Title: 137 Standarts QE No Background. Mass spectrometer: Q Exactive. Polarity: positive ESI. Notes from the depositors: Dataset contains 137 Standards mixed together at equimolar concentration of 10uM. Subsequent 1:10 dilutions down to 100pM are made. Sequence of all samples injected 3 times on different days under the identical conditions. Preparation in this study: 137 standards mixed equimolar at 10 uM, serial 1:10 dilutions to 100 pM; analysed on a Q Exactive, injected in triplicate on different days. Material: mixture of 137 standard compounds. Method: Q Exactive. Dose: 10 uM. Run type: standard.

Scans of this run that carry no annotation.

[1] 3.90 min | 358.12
298.155 ... 100; 149.071 ... 35; 296.139 ... 34; 282.123 ... 31; 297.147 ... 19; 283.131 ... 17
328.111 ... 12; 162.079 ... 9; 281.115 ... 9; 299.158 ... 7; 268.108 ... 6; 149.083 ... 6
136.076 ... 5; 194.063 ... 4

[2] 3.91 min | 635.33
249.098 ... 100; 221.103 ... 78; 159.092 ... 27; 110.072 ... 19; 176.082 ... 17; 130.097 ... 9
435.177 ... 8; 204.077 ... 7; 486.315 ... 6; 166.061 ... 6; 173.103 ... 5; 130.065 ... 5
329.203 ... 4; 375.141 ... 4

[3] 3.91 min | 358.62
298.154 ... 100; 149.071 ... 35; 296.139 ... 33; 282.123 ... 31; 299.158 ... 26; 297.146 ... 23
283.130 ... 21; 328.111 ... 13; 281.115 ... 11; 162.079 ... 9; 136.076 ... 6; 149.083 ... 5
268.108 ... 5; 295.131 ... 5

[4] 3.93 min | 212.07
207.005 ... 100; 198.000 ... 91; 188.994 ... 32; 203.062 ... 27; 184.002 ... 26; 174.997 ... 13
91.055 ... 13; 195.050 ... 9; 169.979 ... 7

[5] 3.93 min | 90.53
79.018 ... 100; 88.005 ... 97; 86.004 ... 68; 88.024 ... 32; 88.000 ... 26; 76.999 ... 13
77.988 ... 8; 78.990 ... 7; 78.995 ... 7

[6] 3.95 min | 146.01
116.005 ... 100; 107.000 ... 46; 87.044 ... 11; 86.004 ... 10; 125.011 ... 7; 79.022 ... 6
97.995 ... 3; 76.999 ... 3

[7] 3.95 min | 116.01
86.004 ... 100; 93.037 ... 97; 75.027 ... 87; 107.000 ... 45; 76.999 ... 38; 95.009 ... 31
88.076 ... 11; 91.103 ... 4

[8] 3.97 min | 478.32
478.316 ... 100; 100.112 ... 28; 259.169 ... 11; 301.179 ... 4; 284.134 ... 3; 283.169 ... 2
213.164 ... 2; 197.132 ... 2; 241.158 ... 2; 319.190 ... 1; 142.122 ... 1; 283.131 ... 1
199.148 ... 1; 273.185 ... 1

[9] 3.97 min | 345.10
149.071 ... 100; 282.123 ... 90; 297.147 ... 52; 296.139 ... 48; 162.079 ... 22; 149.083 ... 14
121.089 ... 12; 136.076 ... 12; 281.115 ... 10; 328.111 ... 8; 278.128 ... 6; 214.035 ... 6
314.095 ... 5; 283.127 ... 5

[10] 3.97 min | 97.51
86.004 ... 100; 76.999 ... 48; 95.009 ... 22; 79.022 ... 9; 77.989 ... 2

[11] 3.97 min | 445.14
149.071 ... 100; 282.123 ... 82; 297.147 ... 66; 162.079 ... 21; 149.083 ... 20; 296.139 ... 12
136.076 ... 9; 328.111 ... 9; 121.089 ... 7; 279.136 ... 5; 278.128 ... 4; 268.144 ... 4
267.136 ... 4; 266.128 ... 3

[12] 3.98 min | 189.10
147.055 ... 100; 189.102 ... 35; 130.029 ... 23; 104.050 ... 3

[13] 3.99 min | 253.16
253.159 ... 100; 157.065 ... 23; 197.096 ... 15; 183.080 ... 10; 159.080 ... 7; 133.065 ... 5
211.112 ... 5; 107.086 ... 5; 145.065 ... 5; 171.080 ... 5; 81.070 ... 3; 107.050 ... 2
93.070 ... 2; 185.096 ... 2

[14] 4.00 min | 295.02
279.994 ... 100; 295.018 ... 89; 232.999 ... 33; 234.007 ... 7

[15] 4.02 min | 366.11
160.043 ... 100; 114.037 ... 60; 122.060 ... 26; 349.085 ... 12; 217.061 ... 12; 87.027 ... 10
162.055 ... 10; 275.066 ... 10; 311.103 ... 7; 179.082 ... 5; 189.066 ... 5; 161.046 ... 4
207.076 ... 4; 142.032 ... 3

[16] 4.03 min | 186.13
163.115 ... 100; 145.104 ... 33; 93.037 ... 31; 75.027 ... 26; 79.022 ... 24; 127.094 ... 15
95.016 ... 14; 77.006 ... 10; 107.053 ... 9; 89.042 ... 4; 121.068 ... 4; 181.125 ... 3

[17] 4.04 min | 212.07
198.000 ... 100; 207.004 ... 75; 203.062 ... 50; 188.994 ... 34; 195.050 ... 13; 91.054 ... 13
152.989 ... 11; 134.979 ... 10; 143.026 ... 8; 167.044 ... 8; 137.925 ... 7

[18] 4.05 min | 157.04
79.022 ... 100; 116.006 ... 15; 107.000 ... 7; 111.117 ... 3; 139.112 ... 2

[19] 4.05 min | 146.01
116.005 ... 100; 107.000 ... 41; 97.995 ... 8; 125.011 ... 7; 87.044 ... 6; 86.004 ... 6
76.999 ... 2

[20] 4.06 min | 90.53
79.018 ... 100; 88.005 ... 90; 86.004 ... 48; 88.024 ... 42; 76.999 ... 38; 88.000 ... 19
78.995 ... 11; 87.005 ... 7; 83.010 ... 6

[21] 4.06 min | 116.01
86.004 ... 100; 75.027 ... 69; 93.037 ... 59; 107.000 ... 48; 76.999 ... 33; 95.009 ... 25
79.022 ... 8; 88.076 ... 7; 98.068 ... 5; 101.009 ... 4; 96.019 ... 4; 89.860 ... 4
99.101 ... 4; 75.054 ... 4

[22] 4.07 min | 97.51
86.004 ... 100; 76.999 ... 45; 95.009 ... 21; 79.022 ... 8

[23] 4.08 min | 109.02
86.004 ... 100; 76.999 ... 46; 95.009 ... 26; 81.070 ... 19; 79.022 ... 8; 88.001 ... 6
79.055 ... 4

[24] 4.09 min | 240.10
127.021 ... 100; 154.086 ... 35; 87.027 ... 17; 97.065 ... 4; 114.092 ... 3

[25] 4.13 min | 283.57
79.022 ... 100; 134.979 ... 58; 152.989 ... 20; 179.019 ... 12; 171.022 ... 8; 193.017 ... 8
165.022 ... 7; 208.979 ... 7; 157.025 ... 7; 279.017 ... 6; 188.069 ... 4; 196.066 ... 3
176.051 ... 3; 202.021 ... 3

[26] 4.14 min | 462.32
462.321 ... 100; 98.097 ... 72; 389.329 ... 42; 100.112 ... 21; 374.305 ... 21; 99.105 ... 18
444.310 ... 6; 421.318 ... 6; 149.071 ... 4; 297.148 ... 3; 330.315 ... 2; 285.185 ... 2
303.195 ... 2; 282.123 ... 2

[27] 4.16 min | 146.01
116.005 ... 100; 107.000 ... 34; 87.045 ... 20; 86.004 ... 10; 125.011 ... 9; 121.966 ... 5
79.022 ... 4; 77.006 ... 3; 118.967 ... 3; 116.953 ... 3; 97.994 ... 2; 122.970 ... 2

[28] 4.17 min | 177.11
118.042 ... 100; 135.068 ... 66; 92.062 ... 9; 149.023 ... 3; 117.057 ... 3; 90.047 ... 3
91.055 ... 2

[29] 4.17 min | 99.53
86.004 ... 100; 76.999 ... 42; 95.009 ... 21; 81.070 ... 21; 88.005 ... 9; 79.022 ... 8
87.002 ... 6; 79.055 ... 5; 88.000 ... 4; 83.086 ... 4; 77.997 ... 3; 97.010 ... 2

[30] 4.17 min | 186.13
163.115 ... 100; 145.104 ... 37; 75.027 ... 26; 93.037 ... 26; 79.022 ... 23; 95.016 ... 13
127.094 ... 13; 107.053 ... 9; 77.006 ... 8; 121.068 ... 5; 181.125 ... 3; 89.042 ... 3
117.073 ... 2

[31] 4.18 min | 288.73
288.730 ... 100; 100.112 ... 16; 98.097 ... 1; 209.167 ... 1; 101.116 ... 1

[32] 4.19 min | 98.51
86.004 ... 100; 76.999 ... 47; 87.005 ... 31; 95.009 ... 22; 81.070 ... 12; 79.022 ... 9
78.000 ... 7; 90.948 ... 3; 96.008 ... 2; 79.055 ... 2; 77.988 ... 2; 80.946 ... 2

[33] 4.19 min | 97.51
86.004 ... 100; 76.999 ... 43; 95.009 ... 22; 79.022 ... 8

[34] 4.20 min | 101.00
83.050 ... 100; 82.011 ... 52; 101.004 ... 32; 87.002 ... 25; 77.997 ... 10; 96.007 ... 7
86.004 ... 7

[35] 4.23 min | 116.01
86.004 ... 100; 75.027 ... 80; 93.037 ... 80; 76.999 ... 44; 107.000 ... 32; 95.009 ... 11
98.069 ... 9; 88.076 ... 8; 79.022 ... 7; 97.861 ... 5; 83.994 ... 5; 89.022 ... 4

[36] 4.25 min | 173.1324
173.132 ... 100; 145.101 ... 70; 117.070 ... 15; 144.093 ... 3; 129.070 ... 2

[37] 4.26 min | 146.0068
116.005 ... 100; 107.000 ... 42; 123.057 ... 14; 132.062 ... 14; 118.073 ... 11; 125.011 ... 8
79.022 ... 6; 87.045 ... 6; 76.999 ... 6; 121.966 ... 6; 86.004 ... 5

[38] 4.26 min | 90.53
79.018 ... 100; 88.005 ... 42; 86.004 ... 37; 88.000 ... 28; 88.024 ... 27; 78.995 ... 18
76.999 ... 12

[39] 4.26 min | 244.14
159.092 ... 100; 185.071 ... 88; 202.097 ... 76; 203.062 ... 12; 184.087 ... 5

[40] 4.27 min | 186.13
163.115 ... 100; 145.104 ... 35; 75.027 ... 29; 93.037 ... 28; 79.022 ... 22; 127.094 ... 16
95.016 ... 12; 107.053 ... 11; 77.006 ... 10; 121.068 ... 5; 89.042 ... 3; 83.086 ... 3
181.125 ... 3; 135.083 ... 2

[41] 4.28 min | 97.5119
86.004 ... 100; 76.999 ... 35; 95.009 ... 31; 79.022 ... 8

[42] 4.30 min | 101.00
83.050 ... 100; 82.012 ... 39; 87.002 ... 25; 86.004 ... 20; 101.004 ... 12; 77.997 ... 9
96.007 ... 7; 91.017 ... 6

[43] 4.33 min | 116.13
86.004 ... 100; 93.037 ... 70; 75.027 ... 63; 76.999 ... 39; 107.000 ... 24; 88.076 ... 13
95.009 ... 10; 79.022 ... 8; 98.069 ... 8; 101.099 ... 5

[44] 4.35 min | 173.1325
173.132 ... 100; 145.101 ... 74; 117.070 ... 16; 144.093 ... 3; 129.070 ... 2

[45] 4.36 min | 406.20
345.103 ... 100; 122.097 ... 32; 388.109 ... 12; 344.101 ... 8; 305.072 ... 6; 334.099 ... 4
362.130 ... 4; 389.092 ... 4; 84.081 ... 3; 349.062 ... 3

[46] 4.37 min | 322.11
283.131 ... 100; 268.108 ... 63; 149.071 ... 56; 282.123 ... 49; 297.147 ... 27; 162.079 ... 12
266.129 ... 11; 149.084 ... 9; 121.089 ... 7; 284.134 ... 6; 136.076 ... 6; 278.128 ... 4
240.113 ... 4; 182.063 ... 4

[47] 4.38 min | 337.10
176.071 ... 100; 162.038 ... 89; 280.096 ... 52; 279.093 ... 24; 160.043 ... 21; 116.033 ... 19
161.046 ... 18; 178.076 ... 17; 177.074 ... 17; 91.055 ... 10; 191.064 ... 8; 114.037 ... 6
98.024 ... 4; 84.081 ... 4

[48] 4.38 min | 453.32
444.311 ... 100; 453.316 ... 95; 100.112 ... 47; 445.314 ... 9; 285.185 ... 6; 161.132 ... 3
199.148 ... 2; 373.752 ... 2

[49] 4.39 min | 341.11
283.131 ... 100; 282.124 ... 34; 341.106 ... 27; 268.108 ... 18; 314.096 ... 15; 266.129 ... 3
280.109 ... 2

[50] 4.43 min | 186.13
163.115 ... 100; 145.104 ... 34; 75.027 ... 28; 93.037 ... 28; 79.022 ... 26; 95.016 ... 14
127.094 ... 14; 107.053 ... 10; 77.006 ... 9; 121.068 ... 5; 89.042 ... 5; 181.126 ... 3
81.001 ... 3; 135.084 ... 2

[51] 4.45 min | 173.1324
173.132 ... 100; 145.101 ... 73; 117.070 ... 15; 144.093 ... 3; 129.070 ... 2

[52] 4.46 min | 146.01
116.005 ... 100; 107.000 ... 57; 86.004 ... 11; 87.044 ... 9; 121.966 ... 8; 125.011 ... 4
122.970 ... 4; 76.999 ... 3; 79.022 ... 3; 118.074 ... 3; 80.021 ... 3; 97.995 ... 3
122.020 ... 2; 75.027 ... 2

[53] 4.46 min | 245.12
245.117 ... 100; 99.092 ... 60; 169.097 ... 29; 114.115 ... 21; 231.102 ... 21; 166.967 ... 11
184.977 ... 10; 88.953 ... 5; 86.085 ... 3; 113.108 ... 2; 109.071 ... 2; 84.960 ... 1
106.963 ... 1

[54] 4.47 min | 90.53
79.018 ... 100; 88.005 ... 54; 86.004 ... 34; 88.024 ... 30; 88.000 ... 9; 76.999 ... 7
78.995 ... 6

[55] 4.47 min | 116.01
93.037 ... 100; 75.027 ... 92; 86.004 ... 81; 76.999 ... 38; 107.000 ... 24; 88.076 ... 23
79.022 ... 9; 98.069 ... 9; 95.010 ... 9

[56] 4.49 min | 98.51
86.004 ... 100; 76.999 ... 41; 87.005 ... 33; 95.009 ... 19; 81.070 ... 13; 79.022 ... 8
78.000 ... 7; 90.948 ... 3; 79.055 ... 2; 77.988 ... 2

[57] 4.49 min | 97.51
86.004 ... 100; 76.999 ... 45; 95.009 ... 25; 79.022 ... 8

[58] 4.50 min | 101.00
83.050 ... 100; 87.002 ... 49; 82.012 ... 35; 101.004 ... 35; 77.997 ... 10; 86.004 ... 6

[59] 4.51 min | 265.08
134.060 ... 100; 223.051 ... 62; 82.053 ... 45; 237.061 ... 45; 204.964 ... 40; 245.076 ... 24
166.074 ... 21; 244.005 ... 20; 158.976 ... 17; 85.053 ... 16; 244.068 ... 12; 165.071 ... 11
255.010 ... 10; 174.091 ... 9

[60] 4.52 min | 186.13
163.115 ... 100; 145.104 ... 32; 93.037 ... 28; 75.027 ... 28; 79.022 ... 24; 95.016 ... 13
127.094 ... 11; 107.053 ... 10; 77.006 ... 10; 121.068 ... 5; 89.042 ... 3; 181.125 ... 3
83.086 ... 2; 81.001 ... 2

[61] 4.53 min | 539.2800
382.200 ... 100; 189.091 ... 85; 225.124 ... 74; 151.075 ... 49; 165.091 ... 36; 370.200 ... 31
354.204 ... 29; 327.158 ... 26; 394.199 ... 19; 98.060 ... 14; 352.188 ... 14; 174.067 ... 13
382.699 ... 11; 329.172 ... 11

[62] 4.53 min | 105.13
95.050 ... 100; 79.055 ... 71; 103.054 ... 57; 84.077 ... 13

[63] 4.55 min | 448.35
174.092 ... 100; 160.042 ... 81; 100.112 ... 72; 82.053 ... 53; 257.006 ... 44; 244.080 ... 43
246.003 ... 25; 132.057 ... 23; 245.077 ... 22; 131.049 ... 21; 134.060 ... 17; 243.077 ... 17
240.001 ... 13; 246.073 ... 12

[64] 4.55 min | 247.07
247.074 ... 100; 225.055 ... 59; 109.071 ... 27; 95.073 ... 22; 174.091 ... 16; 162.970 ... 15
160.973 ... 12; 119.073 ... 11; 132.057 ... 11; 82.053 ... 9; 177.102 ... 9; 192.101 ... 7
146.096 ... 7; 231.056 ... 6

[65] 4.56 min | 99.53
86.004 ... 100; 76.999 ... 43; 95.009 ... 20; 81.070 ... 17; 88.005 ... 8; 79.022 ... 7
79.055 ... 4; 97.010 ... 3; 83.086 ... 3; 87.002 ... 3; 77.988 ... 2; 88.000 ... 2

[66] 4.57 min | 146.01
116.005 ... 100; 107.000 ... 45; 87.045 ... 21; 79.022 ... 13; 121.967 ... 8; 125.011 ... 7
122.970 ... 5; 80.021 ... 4; 76.999 ... 3

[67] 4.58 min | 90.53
79.018 ... 100; 88.005 ... 61; 88.024 ... 30; 86.004 ... 24; 78.995 ... 15; 88.000 ... 15
76.999 ... 9

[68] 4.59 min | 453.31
453.316 ... 100; 100.112 ... 55; 444.310 ... 47; 446.325 ... 4; 445.316 ... 4; 259.169 ... 3
373.753 ... 3; 161.132 ... 2; 285.185 ... 2; 199.147 ... 2; 101.116 ... 1

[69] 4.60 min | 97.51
86.004 ... 100; 76.999 ... 42; 95.009 ... 21; 79.022 ... 8

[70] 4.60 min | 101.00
83.050 ... 100; 82.011 ... 46; 87.002 ... 30; 101.004 ... 18; 96.007 ... 10; 86.004 ... 9
77.997 ... 5

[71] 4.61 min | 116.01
93.037 ... 100; 75.027 ... 79; 86.004 ... 54; 107.000 ... 26; 88.076 ... 19; 76.999 ... 7
92.999 ... 6; 95.009 ... 6; 92.949 ... 6; 98.068 ... 5

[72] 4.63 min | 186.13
163.115 ... 100; 145.104 ... 34; 75.027 ... 30; 93.037 ... 28; 79.022 ... 23; 95.016 ... 13
127.094 ... 13; 77.006 ... 9; 107.052 ... 9; 181.125 ... 4; 121.068 ... 4; 89.042 ... 3
83.086 ... 2; 81.001 ... 2

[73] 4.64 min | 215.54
166.017 ... 100; 157.012 ... 54; 142.032 ... 45; 114.038 ... 29; 98.024 ... 18; 169.017 ... 17
116.053 ... 15; 131.015 ... 11; 190.021 ... 9; 160.042 ... 9; 151.006 ... 9; 172.010 ... 8
171.992 ... 8; 148.006 ... 7

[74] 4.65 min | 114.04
114.037 ... 100; 87.027 ... 15; 90.948 ... 3; 79.055 ... 1; 96.081 ... 1; 85.011 ... 1

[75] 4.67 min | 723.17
214.047 ... 100; 182.025 ... 98; 373.083 ... 20; 269.126 ... 5; 301.097 ... 5; 345.089 ... 3

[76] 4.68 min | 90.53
79.018 ... 100; 88.005 ... 96; 86.004 ... 37; 88.024 ... 33; 88.000 ... 14; 87.005 ... 9
88.029 ... 7; 83.120 ... 6

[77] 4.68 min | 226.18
180.175 ... 100; 226.180 ... 81; 163.148 ... 49; 81.070 ... 29; 83.086 ... 26; 95.086 ... 24
107.086 ... 20; 121.101 ... 19; 97.065 ... 17; 97.102 ... 17; 181.159 ... 15; 173.132 ... 13
198.185 ... 12; 124.112 ... 10

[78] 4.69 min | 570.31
256.154 ... 100; 570.306 ... 19; 189.091 ... 15; 370.201 ... 12; 151.075 ... 10; 327.159 ... 9
165.091 ... 6; 116.071 ... 3; 219.125 ... 2

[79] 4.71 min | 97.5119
86.004 ... 100; 76.999 ... 48; 95.009 ... 24; 79.022 ... 9

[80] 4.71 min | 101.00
83.050 ... 100; 82.011 ... 40; 101.004 ... 17; 87.002 ... 16; 96.007 ... 9; 86.004 ... 9
77.997 ... 8; 89.002 ... 6; 85.961 ... 4

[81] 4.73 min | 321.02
275.013 ... 100; 303.008 ... 45; 321.019 ... 11; 229.052 ... 8; 265.029 ... 4

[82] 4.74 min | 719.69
448.853 ... 100; 321.948 ... 93; 420.857 ... 26; 217.922 ... 15; 293.954 ... 14; 547.762 ... 10
702.659 ... 10; 471.733 ... 2; 320.940 ... 2

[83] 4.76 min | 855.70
731.688 ... 100; 79.022 ... 59; 604.785 ... 34; 379.954 ... 30; 350.975 ... 26; 633.763 ... 16
323.964 ... 9; 375.205 ... 8; 122.097 ... 7; 576.765 ... 4; 478.862 ... 4; 351.959 ... 3
335.964 ... 3; 322.956 ... 3

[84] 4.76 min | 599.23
282.221 ... 100; 149.071 ... 58; 297.147 ... 55; 282.123 ... 50; 162.079 ... 13; 149.083 ... 13
328.111 ... 5; 136.075 ... 4; 279.135 ... 3; 296.139 ... 3; 121.089 ... 3; 89.060 ... 3
278.128 ... 3; 267.137 ... 2

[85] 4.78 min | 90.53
88.005 ... 100; 79.018 ... 94; 88.024 ... 47; 84.946 ... 9; 86.004 ... 9

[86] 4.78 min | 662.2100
149.071 ... 100; 282.123 ... 89; 297.147 ... 84; 182.063 ... 44; 162.079 ... 25; 149.084 ... 21
328.111 ... 10; 136.076 ... 8; 121.089 ... 7; 279.136 ... 6; 296.139 ... 5; 151.099 ... 5
278.129 ... 4; 267.136 ... 4

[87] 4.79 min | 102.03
79.018 ... 100; 88.024 ... 33; 88.000 ... 17; 84.053 ... 10; 90.024 ... 5

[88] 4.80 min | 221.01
207.002 ... 100; 197.997 ... 82; 191.058 ... 33; 188.992 ... 21; 203.081 ... 17; 163.112 ... 16
214.042 ... 12; 216.008 ... 10; 172.952 ... 10; 192.066 ... 9; 193.159 ... 9; 206.162 ... 3
153.091 ... 3; 76.929 ... 3

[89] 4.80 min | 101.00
83.050 ... 100; 87.002 ... 20; 82.012 ... 17; 101.003 ... 13; 86.004 ... 3; 96.007 ... 3
89.003 ... 3; 78.015 ... 3; 96.954 ... 3; 77.997 ... 2

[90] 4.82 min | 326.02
280.011 ... 100; 308.006 ... 44; 326.016 ... 12; 311.072 ... 11; 279.008 ... 8; 232.053 ... 7
280.995 ... 5; 270.027 ... 3; 97.065 ... 2; 278.013 ... 2

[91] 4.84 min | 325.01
279.007 ... 100; 307.002 ... 45; 325.013 ... 12; 231.049 ... 8; 279.991 ... 4; 269.023 ... 3
277.011 ... 2
